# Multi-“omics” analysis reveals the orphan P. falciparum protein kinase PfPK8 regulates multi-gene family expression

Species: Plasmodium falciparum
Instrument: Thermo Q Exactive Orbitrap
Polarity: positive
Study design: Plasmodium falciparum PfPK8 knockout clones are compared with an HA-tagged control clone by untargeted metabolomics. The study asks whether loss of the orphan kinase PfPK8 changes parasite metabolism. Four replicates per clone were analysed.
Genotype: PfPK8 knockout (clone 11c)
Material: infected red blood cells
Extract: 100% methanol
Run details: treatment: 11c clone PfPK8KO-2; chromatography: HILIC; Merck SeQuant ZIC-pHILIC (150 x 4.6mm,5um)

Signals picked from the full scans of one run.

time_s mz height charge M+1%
1725 193.142 1.9e5 - -
1725 85.127 1.2e5 - -
1726 227.199 3.9e5 - -
1726 170.154 1.9e5 - -
1726 270.212 1.8e5 - -
1727 227.677 1.2e6 - -
1727 178.123 3.5e5 - -
1727 187.144 1.3e5 - -
1728 257.150 2.7e5 - -
1729 132.964 3.0e5 - -
1729 718.537 2.5e5 - -
1729 150.112 2.4e5 - -
1729 102.091 1.2e5 - -
1730 385.244 1.2e5 - -
1730 214.144 1.2e5 - -
1731 340.316 7.9e5 - -
1731 340.327 7.5e5 - -
1731 453.448 3.0e5 - -
1731 227.129 3.0e5 - -
1731 341.218 2.4e5 - -
1731 163.075 1.9e5 - -
1731 277.200 1.1e5 - -
1732 143.118 4.3e5 - -
1732 116.107 2.6e5 - -
1732 146.081 2.3e5 - -
1732 133.086 2.0e5 - -
1732 156.138 1.9e5 - -
1732 166.086 1.8e5 - -
1732 236.074 1.8e5 - -
1732 324.227 1.8e5 - -
1732 146.100 1.6e5 - -
1732 360.181 1.4e5 - -
1733 245.201 1.9e5 - -
1733 412.343 1.5e5 - -
1734 258.170 1.2e5 - -
1735 229.144 2.5e5 - -
1736 245.150 1.4e5 - -
1736 462.357 1.3e5 - -
1736 130.123 1.1e5 - -
1737 152.071 1.7e5 - -
1737 342.263 1.1e5 - -
1737 302.899 1.1e5 - -
1738 340.706 1.6e5 - -
1738 679.634 1.5e5 - -
1738 453.240 1.0e5 - -
1739 612.555 1.1e5 - -
1739 150.091 1.8e5 - -
1739 768.551 1.2e5 - -
1740 218.154 3.7e5 1 21
1740 136.076 1.6e5 - -
1740 175.123 1.1e5 - -
1744 165.066 4.4e5 1 9
1744 213.127 1.4e5 - -
1744 226.180 1.3e5 - -
1744 237.911 1.0e5 - -
1745 231.124 1.1e6 1 14
1745 130.966 5.0e5 - -
1745 122.060 4.9e5 - -
1745 132.965 2.3e5 - -
1745 258.134 1.6e5 - -
1745 340.718 1.6e5 - -
1745 453.290 1.4e5 - -
1746 158.096 1.1e5 - -
1748 216.133 1.5e5 - -
1752 215.129 1.2e6 - -
1753 195.113 1.3e5 - -
1757 235.119 2.2e5 - -
1757 121.072 1.5e5 - -
1762 251.164 2.6e5 - -
1768 340.203 1.2e5 - -
1771 100.112 1.2e5 - -
1774 225.196 1.8e5 - -
1787 340.215 2.5e5 2 38
1790 340.316 1.1e5 - -
1794 340.225 1.6e5 - -
1794 196.133 1.2e5 - -
1797 340.805 1.1e5 - -
1807 100.112 1.1e5 - -
1812 340.215 3.3e5 2 40
1812 453.275 1.5e5 - -
1814 100.112 1.1e5 - -
1820 340.204 1.2e5 - -
1823 100.112 1.1e5 - -
1826 340.215 2.9e5 - -
1826 340.315 1.2e5 - -
1834 340.224 1.9e5 2 42
1849 340.216 2.8e5 - -
1853 340.203 1.2e5 - -
1859 340.314 1.3e5 - -
1863 340.225 1.8e5 - -
1873 143.070 1.1e5 - -
1873 100.112 1.1e5 - -
1890 340.717 1.1e5 - -
1893 340.216 2.8e5 - -
1893 340.314 1.7e5 2 39
1898 413.289 1.4e5 - -
1901 340.203 1.6e5 - -
1902 453.411 1.4e5 - -
1904 100.112 1.1e5 - -
